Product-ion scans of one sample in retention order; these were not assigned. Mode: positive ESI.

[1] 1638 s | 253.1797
95.0473 24
104.9338 100
106.9869 24
109.0721 31
109.9697 32
118.9699 27
119.9364 56
121.0013 24
136.9917 32
147.0215 27
174.9828 24
207.0268 26
221.1480 49
235.0038 49

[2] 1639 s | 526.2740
89.0703 27
116.0755 72
120.1163 64
121.0045 34
195.8719 12
200.0809 14
227.1085 20
228.9100 25
261.2122 12
263.0336 72
264.1246 100
297.1083 20
325.1978 12
473.2556 12

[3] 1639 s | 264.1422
71.0059 7
116.0257 76
117.0211 43
119.9509 78
120.9537 100

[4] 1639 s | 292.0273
271.9591 36
290.0516 100

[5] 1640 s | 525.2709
116.0456 65
119.9349 31
135.8712 3
263.0535 100

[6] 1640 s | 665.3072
115.9346 93
119.9464 37
189.8517 3
263.0794 100
268.9493 3

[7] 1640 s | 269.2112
56.9385 100
80.9615 48
84.9593 59
94.9948 47
97.0019 36
107.0185 42
108.9635 49
121.0631 41
123.0207 62
133.0885 52
135.1256 52
137.0301 38
149.0725 44
223.0478 43

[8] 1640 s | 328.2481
102.9829 23
109.0803 3
136.9876 4
139.0136 4
149.0969 4
150.9598 5
191.0818 4
193.1440 4
195.0719 100
255.1294 15

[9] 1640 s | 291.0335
160.9987 5
227.0742 3
231.0918 5
250.9707 4
258.9721 4
270.9247 38
288.9589 100

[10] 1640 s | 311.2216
95.0506 7
106.9838 8
109.1227 27
123.0487 13
125.0368 10
135.0691 11
137.0714 9
138.9181 17
149.0325 19
151.0809 19
167.0503 9
191.1488 9
195.0058 100
275.0806 7

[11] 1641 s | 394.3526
56.9679 17
70.9843 16
85.0357 16
88.9366 100
106.8878 7
133.0216 40
135.0888 7
150.9251 11
183.0220 7
195.0774 30
215.1074 6
299.0073 7
303.0461 7
376.1547 9

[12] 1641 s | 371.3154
56.9197 7
71.0607 15
83.0984 8
101.0128 44
110.9034 36
128.9945 38
135.1484 8
146.9462 18
159.0329 6
180.9515 9
191.1056 100
262.9492 7
268.1635 10
336.0723 10

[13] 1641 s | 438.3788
56.9716 15
71.0343 28
84.9776 26
86.8810 13
89.0371 100
117.1031 18
132.9501 56
151.0169 10
177.1256 14
239.1568 12
314.0384 9
315.0653 12
335.1414 11
406.2218 13

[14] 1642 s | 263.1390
70.0381 15
116.0672 61
120.0219 100

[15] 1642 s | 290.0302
269.9704 36
288.0351 100

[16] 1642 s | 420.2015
68.9711 5
80.9520 3
111.0640 3
118.9762 100
128.9531 7
136.9345 7
265.0271 11
283.0512 15

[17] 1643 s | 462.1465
72.9563 8
90.9458 16
104.9492 4
116.0211 5
149.0028 16
167.0843 10
223.0835 4
225.0688 10
324.9778 13
340.9860 52
342.8399 4
358.8852 100
366.9100 4
429.1176 6

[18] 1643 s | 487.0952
139.9866 69
141.9581 21
167.8525 46
168.9034 54
181.0427 17
191.0503 18
197.1733 27
198.0677 16
215.0847 39
243.0400 100
303.1684 17
319.1256 22
335.0653 23
433.3302 20

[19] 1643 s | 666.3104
116.0802 100
120.0584 36
120.9468 11
158.9687 6
249.2326 7
258.1728 7
262.9937 87
264.0157 40
264.8019 7
335.8001 7
349.2333 13
381.2385 10
405.2790 7
567.2145 6

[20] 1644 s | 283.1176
69.0434 12
83.0311 13
95.1223 8
97.0872 10
118.9538 100
121.0848 10
123.0289 9
135.0139 10
149.0215 10
191.1454 9
219.0163 17
237.0975 10
251.0741 14
265.0429 11

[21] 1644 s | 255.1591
94.9880 45
109.1039 47
121.0496 96
123.0641 82
135.0086 39
137.0911 49
139.0455 46
150.9843 46
177.1021 38
180.9649 48
195.0570 62
209.1047 56
222.8900 100
224.9724 83

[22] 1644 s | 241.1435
98.9227 100
100.9315 46
107.0223 81
108.9628 52
119.0260 62
123.0639 99
125.0765 55
135.0373 48
138.9033 77
145.0797 38
149.0604 40
159.0585 45
163.0325 58
195.0573 67

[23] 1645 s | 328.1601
87.0311 5
102.9695 53
118.9261 4
138.9729 4
146.9481 4
149.0538 5
151.0250 7
167.0840 3
191.1538 5
195.0182 100
237.0739 3
255.0241 17

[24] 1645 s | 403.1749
68.9559 4
81.0443 6
82.9780 6
84.9297 4
93.0232 3
110.9778 5
118.9479 100
129.0162 16
136.9801 8
156.9830 8
184.9953 6
220.9249 6
265.0806 4

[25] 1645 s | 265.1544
71.9627 100
99.9843 12
109.0514 13
116.0268 16
117.9637 15
120.0196 43
120.9958 42
122.0997 19
138.9454 11
172.9285 11
205.0996 21
219.1230 12
233.0763 32
247.0740 12

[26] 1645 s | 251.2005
94.9558 87
104.9993 100
107.0709 44
109.0324 43
121.0573 46
123.1645 45
133.0335 40
140.9251 53
147.0594 39
149.0691 42
190.9990 38
205.0815 40
218.9973 95
233.1387 58

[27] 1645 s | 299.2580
70.9405 45
81.0602 57
83.1025 56
95.0451 83
96.9997 28
109.0472 80
121.0602 50
123.0710 41
136.9127 53
146.9312 28
152.0432 29
161.0885 50
197.1156 34
268.1886 100

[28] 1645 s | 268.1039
135.9886 56
152.0001 100
163.0099 3
204.0355 4
222.0400 4
235.9954 6
250.0422 7
251.1067 4
268.1064 16

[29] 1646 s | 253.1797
95.0659 28
104.8995 100
106.9943 27
109.0325 31
110.0432 29
119.0427 25
120.1092 37
123.0676 23
133.0121 23
137.0493 24
149.0145 21
189.1157 21
221.0941 52
235.0005 26

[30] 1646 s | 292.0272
271.9733 37
289.9909 100

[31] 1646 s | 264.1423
69.9590 20
70.9264 9
103.0249 3
116.0031 68
117.0401 33
119.9526 78
121.0039 100
204.0627 6
218.1311 4
231.9881 9

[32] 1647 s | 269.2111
81.0008 82
82.9231 59
85.0255 100
97.0171 92
107.0624 65
109.1120 86
121.0339 61
133.0087 73
135.0584 77
136.9930 45
149.1143 58
152.9674 58
223.0295 57
237.0067 51

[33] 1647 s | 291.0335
161.0415 3
217.0737 4
270.9293 36
273.1500 3
288.9542 100

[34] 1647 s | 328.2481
86.9221 11
102.9899 95
132.9283 5
135.0680 6
137.0412 5
147.0920 8
149.0202 5
150.9779 6
163.0792 5
195.0836 100
207.0298 6
235.0889 5
255.0356 11
310.1257 4

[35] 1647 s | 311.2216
81.0219 19
95.1013 40
97.0117 18
107.0147 28
123.0716 29
133.0042 19
137.0571 17
144.9533 20
149.0334 33
151.0905 18
195.0814 100
233.1437 24
250.8972 21
279.1297 29

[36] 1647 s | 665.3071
116.0481 79
119.8833 30
263.1187 100
279.0532 3
334.3839 4
385.0544 3
480.2413 3
481.2888 3

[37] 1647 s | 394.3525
56.9003 17
71.0343 31
74.0719 10
85.0688 23
86.8941 8
88.9789 100
95.1027 7
116.1413 8
133.0020 35
150.9924 10
195.0915 38
242.9820 9
348.2580 12
362.1166 9

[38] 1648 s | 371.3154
56.9107 17
70.9713 23
72.8907 15
82.9873 20
111.0433 53
114.0766 14
128.9434 100
147.1249 51
191.0920 24
284.9377 17
293.0999 23
297.1492 17
311.0779 14
353.2505 18

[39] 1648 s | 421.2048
68.9337 6
81.0548 7
110.9368 7
118.9442 100
119.9194 56
128.9957 12
137.0182 9
230.0424 6
265.0624 6
266.0830 6
283.1006 13
284.0926 12
300.0429 9
403.1182 7

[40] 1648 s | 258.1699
57.9206 100
80.8995 44
83.9850 40
112.9540 33
123.0495 98
134.9871 34
140.0786 26
148.9968 25
177.0472 40
180.1084 26
181.1126 58
222.9585 40
226.0628 42
240.1413 36

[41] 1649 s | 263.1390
69.9969 14
116.0545 60
119.9752 100

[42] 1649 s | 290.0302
270.0078 36
288.0314 100

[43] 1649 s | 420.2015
68.9845 4
80.9128 5
111.0265 4
118.9575 100
128.9130 6
136.9533 7
265.1538 11
283.0552 15

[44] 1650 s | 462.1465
72.9541 14
91.0406 13
148.9855 20
166.9249 10
171.0363 4
221.8994 4
225.0221 4
293.0667 4
324.8126 9
340.9695 47
342.8453 5
358.2009 5
358.8875 100
359.8261 7

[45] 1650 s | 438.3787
56.9155 40
71.0808 25
80.9875 9
85.0380 19
89.0973 100
96.9724 10
132.9442 67
177.0891 15
194.9894 9
239.0796 10
276.0656 12
300.2552 9
339.0928 11
357.1544 15

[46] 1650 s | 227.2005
68.8837 49
81.0450 24
82.9495 16
85.0470 15
93.0148 18
94.9759 54
97.0525 12
106.9443 30
109.0222 100
121.0703 53
122.9785 45
135.0332 26
148.9458 31
151.1301 28

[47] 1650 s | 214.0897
76.9265 25
95.0454 81
104.9389 100
140.8941 62
157.8645 6
168.0659 4
181.9352 3

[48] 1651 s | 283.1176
68.9514 6
80.9265 11
83.0629 8
93.0381 7
109.0252 10
111.0808 7
118.9134 100
121.1222 10
123.1580 6
137.0784 8
139.0544 6
218.9918 6
223.0303 7
251.1928 8

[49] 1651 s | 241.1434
80.9964 39
99.0295 88
100.9319 50
107.1064 41
119.1525 76
121.0500 55
123.1028 93
125.0873 52
135.0285 49
139.0238 100
148.9912 42
162.9681 65
177.0063 49
195.0691 65

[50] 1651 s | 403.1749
118.8869 100
128.9546 11
136.9381 9
139.0206 4
185.0591 9
265.0910 4
371.0595 5

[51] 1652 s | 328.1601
86.9620 10
99.9538 7
103.0346 100
109.0312 8
133.0431 7
146.9122 13
151.0576 7
162.9053 7
195.1143 41
207.0731 7
235.1841 7
255.1662 7
278.9895 6
296.2060 6

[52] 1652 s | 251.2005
80.9760 73
85.0064 27
94.9851 95
105.0220 100
107.0099 33
108.9799 58
120.9781 33
123.0004 28
145.0203 30
149.0193 44
191.0140 56
205.0982 41
218.9719 78
233.0038 43

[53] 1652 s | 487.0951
139.9812 100
141.8801 34
167.9947 59
168.8909 43
195.0296 17
195.9819 18
197.0117 68
214.9865 58
221.0162 23
242.9810 69
266.9457 24
280.9409 22
349.2205 22
468.8689 21

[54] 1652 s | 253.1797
104.9929 100
109.1246 28
110.0015 27
119.0792 30
120.1057 32
120.9946 25
123.0176 31
133.0211 31
136.9996 22
140.9809 25
175.0978 22
178.9702 32
193.0679 24
221.0632 49

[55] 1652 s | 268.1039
98.9365 4
134.9555 3
136.0319 75
151.9567 100
152.9307 4
166.9822 3
191.1599 3
195.1650 3
204.0347 5
205.1350 5
208.0261 6
222.0226 4
236.0618 7
250.0811 5

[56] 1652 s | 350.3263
71.0355 18
73.8863 19
84.9618 31
87.9912 14
88.9526 100
97.0141 15
133.0022 22
150.9870 46
165.0792 13
260.0652 13
290.1286 14
318.1620 47
332.2032 16
333.1868 19

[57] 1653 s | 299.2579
56.9491 42
69.0005 61
83.0269 52
95.1249 100
97.0438 74
109.1426 84
122.9866 84
133.0447 43
137.0547 43
152.9611 52
156.0502 99
252.9477 48
263.1741 40
268.2094 96

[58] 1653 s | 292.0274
271.9388 37
289.9078 100

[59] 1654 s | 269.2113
56.8911 100
80.9640 70
84.8996 91
95.1168 62
97.0563 58
109.0874 56
121.0449 44
133.0730 54
135.0609 51
136.9089 57
149.0290 63
153.0443 46
223.0491 52
236.9966 52

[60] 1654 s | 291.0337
68.9714 4
180.1265 3
250.9581 4
271.0213 34
288.9707 100

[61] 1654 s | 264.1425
70.0522 18
84.9280 7
93.0710 8
115.9845 78
116.9705 43
120.0255 89
120.9759 100
138.0446 7
147.0472 7
188.0999 10
204.1207 19
218.1545 16
231.9718 43
246.0110 11

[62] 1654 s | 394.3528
70.9333 22
85.0421 25
86.9396 9
88.9502 100
133.0508 47
135.9465 6
151.0945 11
195.0038 8
228.9871 5
243.0134 6
271.0077 10
301.9559 9
362.1504 12
376.0573 6

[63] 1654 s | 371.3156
70.9507 29
89.0267 13
101.0636 74
111.0611 59
128.9782 100
147.0220 55
167.9155 14
251.0780 18
268.1546 40
278.0081 16
293.2014 19
308.0105 14
311.0307 17
339.1643 16

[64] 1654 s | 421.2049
82.9871 5
98.9898 4
110.9585 6
118.9585 100
119.9914 75
129.0399 7
136.9519 7
138.0746 5
265.1351 5
266.0860 7
283.1380 10
284.0868 15
357.2300 5
371.1776 4

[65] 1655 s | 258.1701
57.0801 32
80.9946 32
85.0532 31
107.1260 34
121.0320 31
123.0755 100
135.0667 25
147.1333 26
163.0638 33
181.1013 41
198.1576 28
205.1196 27
222.8980 24
226.0549 25

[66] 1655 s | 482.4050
71.0307 28
84.9760 27
87.9509 13
88.9730 78
111.0530 15
116.0016 14
132.9564 100
212.0420 17
227.1409 23
285.1112 13
289.1229 17
341.1066 19
450.3233 19
464.1068 24

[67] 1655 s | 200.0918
68.8965 10
69.9346 100
73.9376 4
80.9954 4
82.9431 7
92.9898 11
108.0275 6
110.9782 9
111.9843 8
136.9324 9
140.1380 7
141.9327 79
154.0774 9
200.0883 29

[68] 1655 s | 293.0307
95.0573 6
109.0544 11
149.0268 13
160.9510 6
173.0304 6
177.0198 6
215.0894 6
228.9317 10
233.0172 12
252.9017 6
261.0597 19
272.9905 32
275.1292 7
290.9027 100

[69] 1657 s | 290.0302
269.9955 34
288.0100 100

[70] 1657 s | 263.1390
69.9267 12
116.0055 60
119.9825 100
231.0345 4

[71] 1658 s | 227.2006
68.8880 50
81.0081 30
94.9594 56
96.9981 32
107.0348 38
108.9868 100
121.0578 70
123.0538 77
134.9615 49
149.0569 47
163.1288 32
166.9164 36
181.0330 54
195.1094 31

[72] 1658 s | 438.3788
56.9573 27
70.8885 44
74.0123 10
88.9881 100
96.9832 11
117.0006 10
133.0061 73
151.0399 22
239.1568 18
279.1902 10
297.0583 11
307.1561 16
389.0438 10
406.4448 17

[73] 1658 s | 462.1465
72.9251 8
90.9861 14
105.0432 5
148.9494 22
167.0096 9
223.0018 6
224.9646 5
227.0633 3
285.1351 5
325.0606 7
340.9594 47
358.9067 100
429.0359 4

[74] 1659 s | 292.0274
271.9796 33
290.1208 100

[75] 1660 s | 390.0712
70.9284 4
82.9191 10
162.8445 7
165.0063 4
181.0063 4
193.0736 5
194.9874 4
312.9342 6
343.0155 18
355.0829 6
358.1113 3
372.9851 100

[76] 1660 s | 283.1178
68.9710 12
80.9805 11
83.0192 7
93.0298 7
106.9848 7
109.0387 6
118.9599 100
121.0545 9
135.0856 6
136.9969 12
205.1262 6
219.1292 9
236.9871 11
251.1219 13

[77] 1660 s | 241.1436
80.9917 36
99.0324 65
101.0447 36
107.0120 33
109.1058 41
119.0159 54
121.0258 42
123.0029 62
125.0910 43
139.0707 100
149.0885 30
159.0422 34
163.0104 50
195.0814 49

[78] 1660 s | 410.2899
55.9399 24
71.9961 7
81.0577 10
82.0536 6
100.0107 59
116.1361 7
121.0421 6
123.1200 18
138.0349 39
142.0925 25
155.9806 100
193.1544 7
194.9982 11
270.0924 40

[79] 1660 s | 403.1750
68.9370 5
80.9088 6
82.9456 7
99.0318 4
112.9309 4
118.9381 100
128.9381 21
136.9957 9
157.0126 4
184.9935 10
339.1455 4
343.1392 5
371.1314 6
385.3480 5

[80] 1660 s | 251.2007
80.9617 40
84.9957 30
94.9931 100
104.9198 97
107.0509 40
109.0689 51
133.0259 37
140.9298 40
145.1161 40
146.9534 38
191.0157 50
205.0726 36
218.9958 61
236.9775 28

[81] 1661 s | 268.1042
56.9209 3
135.9740 94
138.0160 3
151.9191 100
153.0365 4
162.0846 4
191.1149 3
204.0756 5
208.0445 5
209.0421 3
221.9876 7
236.0500 5
249.9673 6
251.1375 4

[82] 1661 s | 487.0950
139.1461 21
139.9999 91
141.9886 38
167.8271 36
168.9880 100
196.9209 24
215.0035 62
223.9039 21
242.9364 92
259.0635 17
263.1351 30
277.0580 19
338.1395 16
455.1257 19

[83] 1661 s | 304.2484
66.9134 22
68.9124 84
70.9221 20
80.9915 42
83.0118 17
85.0031 19
94.9998 45
97.0390 24
109.0157 30
110.9891 100
113.0073 28
121.0804 31
135.0920 31
150.9695 25

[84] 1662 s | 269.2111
56.8929 99
67.0153 42
80.9509 67
82.9174 47
85.0074 100
94.9870 51
97.0805 54
107.0328 48
108.9906 62
121.0587 49
123.0210 50
133.0863 69
135.0259 52
237.0932 48

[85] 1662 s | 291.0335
259.0397 3
270.9137 30
289.0175 100

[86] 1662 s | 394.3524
54.9607 6
70.8863 22
72.9659 8
85.0097 19
87.0226 9
88.8906 100
133.0273 50
149.9302 9
150.9448 7
176.9239 10
195.0741 11
314.0672 8
333.8177 10
362.1087 8

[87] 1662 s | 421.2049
68.9096 5
80.9469 6
110.9383 5
118.9269 100
119.9385 58
129.0098 11
136.9831 5
137.9409 5
146.9901 4
184.8778 4
265.0079 6
266.0621 14
284.0248 14
388.9673 4

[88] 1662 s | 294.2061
156.9590 10
160.9733 80
165.0085 37
175.0237 17
179.0486 25
189.9172 4
203.0591 43
220.0190 5
221.1532 100
233.9931 6
250.0472 4
262.1562 10
276.1661 9
292.0231 6

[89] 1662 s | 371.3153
56.9248 27
89.1121 13
101.0475 67
110.8817 88
128.9634 100
143.0503 16
146.9778 64
268.2325 44
281.0449 13
293.0935 25
293.9855 18
310.8467 32
335.2197 14
339.1379 18

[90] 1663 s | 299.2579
56.9658 38
81.0177 51
82.9926 84
85.0474 57
93.0990 40
95.0118 80
97.0100 44
109.0905 44
123.0054 64
135.0058 39
137.0866 43
147.0345 46
156.0089 51
268.2193 100

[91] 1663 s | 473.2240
69.9834 35
85.8973 33
181.0427 24
183.2103 20
185.0672 85
200.9904 26
213.1436 100
227.0659 27
229.0436 57
243.1472 24
245.0035 82
259.1316 24
326.1238 21
368.2544 23

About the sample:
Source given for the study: grassland soil
MS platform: Orbitrap Fusion
Study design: Water extract of grassland soil from a prairie biological station was analysed by LC-MS as a tutorial dataset.
Preparation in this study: Soil extracted with water; analysed by LC-MS on an Orbitrap Fusion.
Sample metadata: setting: prairie grassland; method: Orbitrap Fusion; extract: water; material: soil
Dataset: Konza Prairie soil LCMS analysis
